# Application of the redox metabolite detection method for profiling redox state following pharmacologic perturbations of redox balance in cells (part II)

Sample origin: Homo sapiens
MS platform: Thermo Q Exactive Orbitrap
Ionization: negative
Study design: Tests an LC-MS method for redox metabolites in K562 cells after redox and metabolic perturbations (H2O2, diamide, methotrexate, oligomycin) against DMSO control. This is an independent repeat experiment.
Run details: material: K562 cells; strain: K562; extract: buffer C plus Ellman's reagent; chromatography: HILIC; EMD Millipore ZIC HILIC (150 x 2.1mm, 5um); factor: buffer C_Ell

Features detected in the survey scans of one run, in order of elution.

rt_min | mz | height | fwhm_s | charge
8.75 | 241.072 | 1.6e5 | 9 | -
8.75 | 125.001 | 1.6e5 | 11 | -
8.75 | 331.556 | 1.6e5 | 13 | -
8.75 | 192.989 | 1.5e5 | 11 | -
8.75 | 346.128 | 1.3e5 | 14 | -
8.75 | 177.092 | 1.2e5 | 21 | -
8.75 | 375.155 | 9.5e4 | 9 | -
8.75 | 324.058 | 9.5e4 | 7 | -
8.75 | 321.105 | 8.3e4 | 11 | -
8.75 | 367.047 | 7.9e4 | 12 | -
8.75 | 89.037 | 7.7e4 | 9 | -
8.75 | 143.072 | 7.3e4 | 15 | -
8.75 | 102.056 | 7.0e4 | 15 | -
8.75 | 300.086 | 5.8e4 | 11 | -
8.77 | 411.166 | 2.7e5 | 10 | -
8.77 | 644.271 | 1.4e5 | 7 | 1
8.77 | 559.249 | 8.9e4 | 10 | -
8.77 | 386.123 | 8.3e4 | 13 | -
8.78 | 664.120 | 9.0e5 | 15 | 1
8.78 | 141.980 | 8.9e5 | 6 | -
8.78 | 328.117 | 8.5e5 | 11 | 1
8.78 | 226.049 | 5.1e5 | 10 | 1
8.78 | 188.021 | 4.2e5 | 19 | -
8.78 | 304.079 | 3.3e5 | 14 | -
8.78 | 152.044 | 3.2e5 | 15 | -
8.78 | 297.109 | 2.6e5 | 7 | -
8.78 | 199.171 | 2.5e5 | 34 | -
8.78 | 261.132 | 2.1e5 | 10 | -
8.78 | 131.059 | 1.9e5 | 11 | -
8.78 | 346.090 | 1.7e5 | 13 | 1
8.78 | 224.057 | 1.6e5 | 8 | -
8.78 | 302.101 | 1.5e5 | 10 | -
8.78 | 155.059 | 1.5e5 | 13 | -
8.78 | 649.307 | 1.3e5 | 7 | 1
8.78 | 154.999 | 1.2e5 | 9 | -
8.78 | 230.020 | 1.1e5 | 13 | -
8.78 | 159.067 | 1.1e5 | 17 | -
8.78 | 371.020 | 1.0e5 | 22 | -
8.78 | 540.217 | 1.0e5 | 11 | -
8.78 | 430.113 | 8.2e4 | 13 | -
8.78 | 88.988 | 7.6e4 | 13 | -
8.78 | 245.053 | 7.4e4 | 13 | -
8.78 | 376.139 | 6.9e4 | 8 | -
8.78 | 418.150 | 6.8e4 | 11 | -
8.78 | 299.106 | 6.1e4 | 6 | -
8.80 | 283.114 | 6.4e5 | 10 | 1
8.82 | 91.022 | 9.3e5 | 17 | -
8.82 | 383.101 | 7.0e5 | 14 | 1
8.82 | 255.233 | 4.6e5 | 36 | 1
8.82 | 397.089 | 4.5e5 | 10 | 1
8.82 | 171.139 | 4.0e5 | 39 | -
8.82 | 140.983 | 1.9e5 | 21 | -
8.82 | 152.989 | 1.8e5 | 32 | -
8.82 | 81.046 | 1.7e5 | 32 | -
8.82 | 295.886 | 1.5e5 | 11 | -
8.82 | 224.065 | 1.5e5 | 15 | -
8.82 | 387.079 | 1.5e5 | 13 | 1
8.82 | 171.103 | 1.5e5 | 32 | -
8.82 | 690.321 | 1.1e5 | 11 | 1
8.82 | 177.041 | 1.0e5 | 19 | -
8.82 | 297.883 | 9.2e4 | 12 | -
8.82 | 241.217 | 9.0e4 | 13 | -
8.82 | 250.145 | 8.6e4 | 13 | -
8.82 | 341.151 | 8.5e4 | 15 | -
8.82 | 371.067 | 6.1e4 | 24 | -
8.85 | 357.068 | 5.9e5 | 11 | 1
8.85 | 365.053 | 2.7e5 | 23 | -
8.85 | 339.075 | 2.1e5 | 5 | -
8.85 | 382.105 | 1.7e5 | 15 | -
8.85 | 254.015 | 1.7e5 | 6 | -
8.85 | 100.986 | 1.6e5 | 28 | -
8.85 | 154.015 | 1.6e5 | 28 | -
8.85 | 211.083 | 1.5e5 | 13 | -
8.85 | 164.072 | 1.3e5 | 21 | -
8.85 | 327.058 | 1.3e5 | 17 | -
8.85 | 369.085 | 1.1e5 | 11 | -
8.85 | 138.015 | 9.8e4 | 13 | -
8.85 | 185.155 | 9.1e4 | 13 | -
8.85 | 155.000 | 9.1e4 | 13 | -
8.85 | 341.073 | 7.1e4 | 11 | -
8.85 | 429.153 | 6.0e4 | 13 | -
8.85 | 345.105 | 5.9e4 | 9 | -
8.85 | 253.218 | 5.9e4 | 15 | -
8.87 | 352.094 | 6.3e5 | 12 | -
8.89 | 168.013 | 8.8e5 | 15 | -
8.89 | 212.066 | 2.2e5 | 15 | -
8.89 | 307.114 | 2.0e5 | 16 | -
8.89 | 258.062 | 1.6e5 | 10 | -
8.89 | 190.018 | 1.5e5 | 15 | -
8.89 | 102.028 | 1.4e5 | 28 | -
8.89 | 92.048 | 1.2e5 | 11 | -
8.89 | 205.160 | 9.9e4 | 26 | -
8.89 | 93.035 | 9.9e4 | 28 | -
8.89 | 291.072 | 9.8e4 | 19 | -
8.89 | 151.040 | 9.6e4 | 21 | -
8.89 | 230.013 | 7.5e4 | 6 | -
8.89 | 269.249 | 6.6e4 | 6 | -
8.89 | 215.056 | 6.2e4 | 9 | -
8.91 | 293.036 | 1.8e5 | 7 | -
8.91 | 247.059 | 8.7e4 | 10 | -
